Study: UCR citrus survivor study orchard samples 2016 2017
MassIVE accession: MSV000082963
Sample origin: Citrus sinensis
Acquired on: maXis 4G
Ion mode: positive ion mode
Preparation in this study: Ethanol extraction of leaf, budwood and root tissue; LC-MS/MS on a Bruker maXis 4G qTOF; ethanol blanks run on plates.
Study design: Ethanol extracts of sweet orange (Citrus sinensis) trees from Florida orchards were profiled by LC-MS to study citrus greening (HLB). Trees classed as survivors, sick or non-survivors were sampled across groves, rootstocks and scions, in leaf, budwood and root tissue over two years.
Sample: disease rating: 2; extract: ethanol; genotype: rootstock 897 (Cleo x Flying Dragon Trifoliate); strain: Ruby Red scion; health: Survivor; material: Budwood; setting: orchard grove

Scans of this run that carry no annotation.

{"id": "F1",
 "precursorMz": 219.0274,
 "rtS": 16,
 "peak_mz": [87.043,88.042,104.072,110.010,116.067,121.030,140.990,142.987,144.100,144.980,145.048,150.995,156.064,166.996,172.101,172.989,186.971,188.048,198.059,203.886,209.056,212.039,219.028],
 "y": [60,78,722,112,130,55,78,63,69,63,60,72,46,55,115,43,78,83,58,83,58,60,999]}

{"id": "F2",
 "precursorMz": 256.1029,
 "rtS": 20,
 "peak_mz": [85.028,89.058,101.025,124.041,126.997,127.087,129.017,129.057,131.015,139.007,145.046,153.060,157.018,157.053,173.005,175.023,175.063,183.077,193.027,203.057,204.059,221.010,221.069,226.022,235.031,238.103,245.009,256.106],
 "y": [96,56,175,67,52,74,486,78,63,119,60,63,125,87,60,103,470,56,58,999,99,52,403,74,99,159,54,87]}

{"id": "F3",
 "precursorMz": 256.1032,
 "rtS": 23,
 "peak_mz": [101.026,114.050,115.074,119.036,129.019,129.058,133.047,136.073,147.032,155.084,157.015,157.048,157.064,160.951,168.980,175.061,182.033,203.055,204.029,205.044,213.979,215.034,221.029,221.068,222.073,222.940,227.068,238.080],
 "y": [85,74,79,71,369,82,77,77,77,40,187,68,57,51,79,270,111,999,48,68,48,54,48,213,142,77,77,145]}

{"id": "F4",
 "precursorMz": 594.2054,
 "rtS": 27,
 "peak_mz": [127.039,128.046,145.052,158.998,176.912,213.179,231.060,269.051,269.107,289.089,290.090,305.997,306.101,307.082,308.059,311.075,316.965,333.026,354.985,355.070,376.041,380.078,384.101,403.022,459.165,462.971,476.057,491.042],
 "y": [999,54,39,58,39,39,43,48,43,175,73,53,66,61,56,235,54,39,46,37,37,48,41,37,41,46,39,49]}

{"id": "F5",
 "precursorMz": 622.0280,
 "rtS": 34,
 "peak_mz": [152.056,241.941,245.910,245.940,247.934,249.992,266.990,269.901,269.937,269.975,270.967,287.924,288.942,289.950,290.928,349.957,351.954,393.961,396.962,413.977,455.985,456.911,476.001,477.988,495.483,529.022,540.012,622.030],
 "y": [28,45,40,43,44,25,34,54,95,37,25,26,35,61,50,26,29,35,30,52,40,34,36,31,40,29,65,999]}

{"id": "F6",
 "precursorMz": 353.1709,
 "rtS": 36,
 "peak_mz": [117.051,120.084,132.058,142.068,148.075,152.047,160.076,161.078,173.985,187.024,191.085,191.119,201.042,205.135,207.075,220.989,224.052,242.956,310.134,311.134,314.024,322.126,323.131,332.991,336.040,346.870,351.098,353.174],
 "y": [92,60,78,68,183,196,588,92,55,65,55,282,60,73,55,52,52,89,110,94,60,306,73,68,71,73,86,999]}

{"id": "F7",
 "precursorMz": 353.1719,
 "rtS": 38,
 "peak_mz": [120.959,124.990,134.060,148.076,148.141,160.078,161.080,191.117,215.218,219.017,258.167,260.067,263.902,281.056,286.104,287.027,291.077,310.114,322.127,323.130,324.138,324.887,328.917,328.969,345.901,353.175],
 "y": [118,96,135,340,113,907,305,501,109,79,100,122,105,74,48,122,126,131,266,74,92,83,79,74,126,999]}

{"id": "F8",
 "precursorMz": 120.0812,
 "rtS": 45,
 "peak_mz": [96.993,120.079],
 "y": [115,999]}

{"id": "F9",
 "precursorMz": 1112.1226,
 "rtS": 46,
 "peak_mz": [148.077,160.076,161.080,191.119,192.123],
 "y": [60,336,70,999,102]}

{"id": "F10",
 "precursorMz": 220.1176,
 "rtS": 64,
 "peak_mz": [85.097,85.118,90.058,98.978,116.038,128.965,145.007,151.041,160.099,170.999,172.945,174.103,195.022,196.034,202.103,203.059,205.040,220.122],
 "y": [98,56,223,70,144,107,74,98,107,102,107,93,79,125,209,74,125,999]}

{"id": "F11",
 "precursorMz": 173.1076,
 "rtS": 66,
 "peak_mz": [129.055,130.064,132.080,144.080,149.991,150.013,151.988,158.078,160.077,173.111],
 "y": [97,148,68,103,97,211,114,83,54,999]}

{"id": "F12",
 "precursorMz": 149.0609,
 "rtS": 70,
 "peak_mz": [104.008,106.989,132.005,138.061,140.950,149.059],
 "y": [89,98,84,89,117,999]}

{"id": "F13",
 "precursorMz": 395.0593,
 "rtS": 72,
 "peak_mz": [116.074,149.059,158.996,163.039,164.007,173.090,185.022,189.078,206.077,215.010,232.093,232.990,233.028,234.032,237.062,245.084,253.042,273.033,273.075,327.043,347.180,359.174,371.018,376.122,387.196,389.043,393.221,395.057],
 "y": [43,47,59,274,74,45,158,57,41,35,123,35,252,49,57,35,55,37,35,49,39,49,37,55,61,90,57,999]}

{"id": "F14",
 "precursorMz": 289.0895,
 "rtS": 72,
 "peak_mz": [98.974,102.061,105.041,151.001,166.071,187.061,188.044,190.995,193.001,206.978,210.970,211.013,215.051,229.088,230.047,230.081,238.039,238.907,243.041,244.049,271.019,271.068,280.922,285.007,289.090],
 "y": [70,65,56,53,58,48,51,34,65,53,65,56,73,104,27,53,70,46,106,34,39,39,34,44,999]}

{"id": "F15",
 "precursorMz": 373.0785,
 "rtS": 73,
 "peak_mz": [83.050,91.039,97.031,115.039,125.064,127.036,133.050,145.015,145.046,147.044,148.052,163.039,164.044,180.084,211.095,223.118,231.106,241.074,259.092,295.003,295.046,295.103,296.125,309.106,312.134,334.051,347.953,371.065],
 "y": [35,35,74,129,32,133,305,32,80,335,43,999,108,33,33,222,32,67,45,45,33,289,72,35,46,38,32,35]}

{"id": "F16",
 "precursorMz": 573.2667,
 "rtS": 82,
 "peak_mz": [85.030,101.025,145.030,177.055,178.061,248.131,265.156,266.158,315.124,331.102,473.038,474.686],
 "y": [26,30,107,759,47,31,999,192,22,48,24,22]}

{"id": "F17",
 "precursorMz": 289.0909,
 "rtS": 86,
 "peak_mz": [105.034,121.009,121.103,127.039,133.061,149.095,151.036,153.015,156.126,173.046,182.097,191.107,209.053,215.077,217.034,217.967,225.004,233.069,242.083,243.101,248.995,251.067,255.058,267.000,282.874,285.017,285.088,289.092],
 "y": [115,70,84,143,66,73,185,73,63,70,70,119,73,115,77,98,87,108,119,84,52,98,56,227,59,286,73,999]}

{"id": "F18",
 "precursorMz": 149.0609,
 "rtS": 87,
 "peak_mz": [84.961,97.010,99.001,104.010,105.034,117.033,149.061],
 "y": [65,84,149,55,65,68,999]}

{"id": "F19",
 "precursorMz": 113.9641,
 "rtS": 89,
 "peak_mz": [90.946,113.964],
 "y": [198,999]}

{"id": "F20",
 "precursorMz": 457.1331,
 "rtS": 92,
 "peak_mz": [85.029,105.018,115.038,119.049,127.043,128.041,145.050,163.040,164.045,165.049,182.086,189.043,213.043,223.026,227.077,241.066,249.062,273.061,274.070,291.040,291.108,325.092,326.100,328.078,381.080,381.117,381.151,410.996],
 "y": [95,126,117,59,101,53,145,999,178,55,53,81,192,59,55,105,315,128,64,73,130,550,75,59,105,62,59,59]}

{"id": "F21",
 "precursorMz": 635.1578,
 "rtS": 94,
 "peak_mz": [105.036,137.023,145.030,170.094,177.053,179.075,193.043,230.034,265.149,297.017,313.099,335.089,371.030,404.912,410.051,432.987,455.113,463.099,473.124,474.159,476.582,477.577,483.092,503.054,516.122,600.134,617.146,635.163],
 "y": [135,130,174,121,130,125,121,135,164,135,145,121,130,130,150,140,159,135,265,145,145,188,154,135,198,125,140,999]}

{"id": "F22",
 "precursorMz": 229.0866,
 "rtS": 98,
 "peak_mz": [123.085,128.063,149.049,157.993,159.034,172.052,174.061,175.011,175.041,176.040,181.958,183.061,185.060,186.066,187.043,187.072,189.054,201.023,204.957,207.013,214.062,229.085],
 "y": [24,23,24,19,21,23,14,19,162,45,30,27,21,46,66,23,31,24,21,30,31,999]}

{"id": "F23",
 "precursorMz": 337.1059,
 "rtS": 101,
 "peak_mz": [81.072,120.083,133.094,145.025,149.065,159.022,167.071,199.081,266.045,287.187,288.160,289.079,308.924,311.964,313.097,319.053,319.295,320.984,324.967,337.103],
 "y": [39,26,47,30,51,39,30,34,52,32,36,58,94,45,36,62,24,22,69,999]}

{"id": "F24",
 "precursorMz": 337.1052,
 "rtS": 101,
 "peak_mz": [120.082,128.040,129.088,131.118,145.059,146.900,147.043,153.110,163.038,170.063,178.088,188.072,201.112,217.095,227.049,240.041,267.090,274.036,287.113,291.036,311.869,317.078,320.932,320.963,331.096,335.069,335.213,337.101],
 "y": [40,24,33,40,44,42,42,49,31,37,44,28,70,38,70,52,38,40,38,30,24,38,42,26,26,30,40,999]}

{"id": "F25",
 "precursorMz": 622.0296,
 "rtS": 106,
 "peak_mz": [137.062,177.057,181.066,185.009,206.969,209.084,226.972,245.941,256.142,278.193,311.945,331.108,341.058,365.082,371.970,393.967,395.975,434.008,455.987,469.475,481.158,486.042,539.992,549.106,558.003,578.923,619.170,622.030],
 "y": [133,50,50,47,70,55,80,76,49,45,57,86,50,50,55,57,47,60,62,54,47,47,96,50,81,47,235,999]}

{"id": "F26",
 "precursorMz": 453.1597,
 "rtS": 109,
 "peak_mz": [85.029,103.040,104.047,105.019,109.027,127.039,145.049,153.014,159.028,163.060,195.030,213.042,216.078,229.070,231.050,243.068,249.068,253.070,271.064,273.062,289.067,290.082,291.068,357.081,375.092,376.095,393.104,395.110],
 "y": [648,73,70,90,171,999,543,143,88,172,82,78,76,302,305,110,101,92,81,139,209,98,413,142,645,148,739,73]}

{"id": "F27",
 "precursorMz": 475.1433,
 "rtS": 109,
 "peak_mz": [127.043,154.055,161.057,167.102,185.036,193.086,209.122,225.044,229.070,248.111,261.031,287.108,309.116,310.095,315.145,321.005,321.084,331.098,360.656,370.157,397.979,413.069,431.153,432.150,458.284,473.162,473.206,475.142],
 "y": [87,46,97,38,51,64,46,38,35,47,70,47,45,38,58,37,51,61,42,52,38,41,237,46,45,44,49,999]}

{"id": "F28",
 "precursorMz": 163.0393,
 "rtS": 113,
 "peak_mz": [80.947,98.952,105.038,117.037,121.102,145.028,146.031,163.041],
 "y": [66,89,201,166,81,46,162,999]}

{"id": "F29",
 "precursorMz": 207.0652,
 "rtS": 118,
 "peak_mz": [84.963,91.053,105.023,118.068,119.068,120.081,121.085,129.049,140.922,146.062,150.985,175.034,184.019,184.044,185.047,188.065,188.079,189.053,199.990,202.981,207.065],
 "y": [65,68,62,77,89,999,113,42,149,48,56,104,56,62,140,62,65,51,39,56,211]}

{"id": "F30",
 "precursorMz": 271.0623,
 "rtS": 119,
 "peak_mz": [120.081,128.051,144.083,146.065,147.066,151.040,162.091,166.088,172.075,192.054,202.087,204.031,206.083,207.084,216.102,220.071,226.067,226.089,230.081,234.074,235.079,238.080,240.056,252.089,253.087,256.138,264.056,271.064],
 "y": [999,96,184,113,72,163,82,133,104,65,248,69,602,335,61,132,117,113,69,106,70,204,132,339,250,128,109,185]}

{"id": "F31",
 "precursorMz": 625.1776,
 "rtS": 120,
 "peak_mz": [129.056,147.062,153.016,163.040,195.030,245.080,273.076,301.073,319.081,320.082,325.076,339.085,355.080,367.081,409.090,457.111,465.140,487.121,488.122,505.127,540.011,553.133,571.150,607.163,608.167,622.033,623.025,625.184],
 "y": [110,107,317,95,121,174,274,116,905,237,94,109,316,228,168,118,106,263,106,196,118,151,106,357,234,999,180,810]}

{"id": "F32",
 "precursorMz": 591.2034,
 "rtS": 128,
 "peak_mz": [127.045,133.069,140.044,147.047,177.050,185.046,205.090,232.077,232.768,245.079,247.133,279.058,287.033,287.051,313.103,351.106,363.109,365.123,404.149,421.919,443.961,475.105,510.615,563.203,570.146,589.197,589.282,591.209],
 "y": [56,52,58,56,54,60,60,154,54,54,52,56,64,54,54,64,50,214,64,66,60,56,48,54,52,80,56,999]}

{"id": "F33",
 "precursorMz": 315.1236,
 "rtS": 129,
 "peak_mz": [86.095,95.088,105.035,132.090,148.048,149.061,150.039,150.063,156.132,158.091,159.000,177.043,195.055,201.013,243.098,250.045,253.145,256.016,269.075,269.905,281.061,291.913],
 "y": [103,73,106,76,52,999,49,201,52,63,76,54,52,35,54,73,57,63,44,63,41,54]}

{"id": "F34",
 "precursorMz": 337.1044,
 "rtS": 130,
 "peak_mz": [85.028,91.054,103.040,105.038,109.025,127.038,145.016,145.050,147.043,165.055,170.996,175.077,177.055,196.092,213.041,229.085,231.042,231.077,231.104,248.938,249.134,293.954,294.108,306.110,309.066,314.214,321.060,337.106],
 "y": [152,419,42,48,74,643,51,90,42,41,41,41,51,64,42,39,156,60,48,50,55,76,80,90,41,37,53,999]}

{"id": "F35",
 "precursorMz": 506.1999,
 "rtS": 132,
 "peak_mz": [121.065,138.069,138.090,147.042,151.036,157.039,164.045,169.054,175.040,177.044,179.072,180.100,189.039,207.066,208.069,209.077,316.070,339.099,351.108,369.125,370.119,451.227,487.243,488.188,503.174,504.122,504.274,506.199],
 "y": [107,23,114,45,35,38,31,25,244,29,28,25,45,999,149,34,24,36,51,77,30,25,34,25,33,23,37,144]}

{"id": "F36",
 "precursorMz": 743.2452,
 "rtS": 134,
 "peak_mz": [136.119,147.067,153.020,167.070,177.049,191.036,195.025,249.039,267.161,271.099,272.991,273.036,273.076,274.079,280.011,309.116,310.121,315.085,324.101,383.110,397.784,399.112,411.121,435.130,510.083,543.163,582.190,740.903],
 "y": [46,169,248,35,39,53,49,53,39,36,46,35,999,193,34,76,45,120,36,47,36,35,42,121,35,45,36,36]}

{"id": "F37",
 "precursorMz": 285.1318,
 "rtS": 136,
 "peak_mz": [95.085,113.958,116.986,121.108,142.080,161.060,172.992,182.060,189.120,210.090,219.132,225.102,226.896,227.050,263.053,264.076,264.729,283.059,285.129],
 "y": [48,50,35,50,62,71,25,31,42,40,31,54,56,42,42,83,46,69,999]}

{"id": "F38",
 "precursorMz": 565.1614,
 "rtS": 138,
 "peak_mz": [119.050,137.062,147.047,163.038,175.040,176.045,177.055,207.065,208.070,249.080,283.057,284.067,295.061,296.025,313.073,314.073,337.068,337.103,351.101,369.119,370.122,379.084,397.088,415.099,433.113,434.118,435.119,565.155],
 "y": [45,38,46,51,244,40,168,999,93,29,110,74,31,25,302,29,48,44,89,236,27,51,40,104,190,64,26,657]}

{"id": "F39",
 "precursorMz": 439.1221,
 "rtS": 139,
 "peak_mz": [93.073,116.073,125.098,147.042,148.047,195.995,204.131,205.104,206.093,231.061,236.280,239.993,242.986,275.140,290.085,326.039,332.111,335.080,335.125,353.086,354.087,371.985,381.212,393.158,395.109,403.003,424.907,439.116],
 "y": [107,99,94,129,116,150,99,129,116,94,163,107,94,99,120,103,103,184,193,793,133,107,133,116,146,94,111,999]}

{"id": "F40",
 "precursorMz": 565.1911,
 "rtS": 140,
 "peak_mz": [129.033,147.046,163.040,173.137,175.015,175.037,175.077,177.054,178.057,179.075,191.080,207.066,208.069,233.084,313.074,325.106,337.049,337.105,351.108,352.126,355.085,369.117,371.106,388.091,397.086,416.107,433.117,434.111],
 "y": [39,140,65,34,34,128,46,224,56,35,34,999,77,41,204,37,35,85,82,48,38,81,34,35,79,78,117,56]}

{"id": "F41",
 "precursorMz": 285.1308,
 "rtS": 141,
 "peak_mz": [107.085,117.033,119.080,143.033,147.067,158.998,177.052,181.040,201.078,205.194,219.107,221.026,223.072,223.093,250.135,252.038,253.048,258.893,261.070,267.055,267.254,285.129],
 "y": [77,77,121,70,91,168,91,66,59,62,70,48,66,84,91,106,77,55,128,84,77,999]}

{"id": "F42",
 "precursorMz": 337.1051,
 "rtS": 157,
 "peak_mz": [105.069,135.039,163.025,170.073,173.116,175.033,177.005,197.020,198.037,206.966,213.020,213.119,224.078,238.921,254.013,254.046,273.083,279.060,283.009,290.053,300.982,303.035,304.023,319.076,326.066,327.073,335.186,337.107],
 "y": [38,65,35,35,35,33,43,38,30,28,33,35,32,36,44,36,41,43,43,30,40,30,27,32,168,76,30,999]}

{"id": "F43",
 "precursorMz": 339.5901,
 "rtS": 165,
 "peak_mz": [85.030,111.049,145.963,161.055,172.046,177.050,177.089,179.067,181.083,201.055,207.024,207.162,217.087,219.075,233.012,236.145,246.060,261.049,273.079,274.077,287.051,287.160,288.027,298.875,309.997,310.068,326.069,337.083],
 "y": [517,313,205,205,493,445,325,349,337,253,337,181,217,168,144,277,277,409,999,241,205,229,241,277,325,241,337,409]}

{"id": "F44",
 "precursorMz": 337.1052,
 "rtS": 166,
 "peak_mz": [83.012,85.033,112.991,133.029,137.059,147.039,151.097,162.063,203.024,225.033,249.088,257.060,269.066,271.064,273.076,309.012,309.062,320.182,326.998,327.069,328.023,337.105],
 "y": [65,59,89,56,65,80,86,59,80,50,71,41,44,225,59,68,56,68,47,175,53,999]}

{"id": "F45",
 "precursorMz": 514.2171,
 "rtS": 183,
 "peak_mz": [96.095,135.116,147.042,149.007,153.131,155.053,177.051,183.066,202.170,212.000,213.088,235.108,251.077,295.051,337.111,343.189,355.190,374.112,380.190,393.150,399.176,400.180,417.190,469.221,495.209,496.198,499.204,514.213],
 "y": [117,117,85,77,381,80,285,137,77,80,85,88,88,100,165,97,134,103,97,83,438,111,174,521,350,128,85,999]}

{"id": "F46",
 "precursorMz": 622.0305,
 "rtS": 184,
 "peak_mz": [97.910,161.060,177.039,178.057,207.070,241.949,242.132,266.924,272.071,273.076,290.926,311.946,317.063,318.060,327.111,354.104,361.097,393.977,394.971,425.256,458.075,458.162,540.000,558.013,575.088,602.578,619.254,622.027],
 "y": [32,54,27,37,40,27,39,32,42,66,34,28,200,51,29,30,38,46,41,38,33,39,65,38,29,32,31,999]}

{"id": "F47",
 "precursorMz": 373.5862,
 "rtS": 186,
 "peak_mz": [85.028,116.985,121.064,147.044,152.991,153.019,170.995,171.028,177.006,201.005,203.024,225.005,237.033,273.029,273.078,274.081,275.047,279.032,291.043,311.016,311.053,319.083,329.032,329.057,347.048,353.074,365.044,365.078],
 "y": [50,37,34,53,45,660,100,34,49,65,33,51,110,94,999,113,45,33,35,46,42,38,37,35,36,41,58,137]}

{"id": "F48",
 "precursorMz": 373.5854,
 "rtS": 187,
 "peak_mz": [119.055,123.043,147.046,153.020,154.021,163.064,174.995,188.037,188.991,189.007,192.009,203.021,206.995,212.988,219.028,225.008,246.040,255.053,259.050,273.075,274.080,275.097,287.010,301.079,347.041,357.285,364.980,365.074],
 "y": [63,115,199,535,61,66,66,68,80,101,73,174,98,63,108,103,66,117,157,999,98,73,73,108,155,70,87,277]}

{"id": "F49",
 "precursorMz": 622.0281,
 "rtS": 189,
 "peak_mz": [97.028,103.039,145.050,177.053,207.069,214.103,215.184,229.075,242.931,245.101,247.933,248.921,250.960,289.914,289.943,317.065,318.071,325.111,355.122,393.957,413.963,441.051,477.993,540.018,578.222,605.093,620.285,622.031],
 "y": [29,69,45,58,43,39,29,28,29,29,35,34,28,37,51,336,63,35,45,46,34,27,32,72,30,28,38,999]}

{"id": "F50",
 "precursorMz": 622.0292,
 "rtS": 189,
 "peak_mz": [127.042,147.046,151.062,163.048,177.059,195.064,207.066,229.915,243.143,245.942,269.937,290.922,294.132,301.223,307.100,317.068,344.109,353.942,355.125,356.088,393.973,431.530,475.987,479.156,513.090,517.894,540.011,622.027],
 "y": [67,67,39,44,101,46,145,44,44,63,59,56,58,42,49,290,45,45,39,45,65,46,44,39,56,46,178,999]}

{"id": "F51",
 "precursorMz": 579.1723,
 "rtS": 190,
 "peak_mz": [85.029,103.036,127.040,147.044,153.019,153.057,154.023,171.031,177.056,187.063,195.032,205.077,207.070,231.067,271.060,272.068,273.076,274.081,275.101,289.090,315.086,316.058,337.105,356.696,369.113,399.106,543.157,579.172],
 "y": [38,26,80,35,303,23,26,48,40,46,23,23,36,24,127,28,999,116,27,41,50,30,28,25,33,28,28,45]}
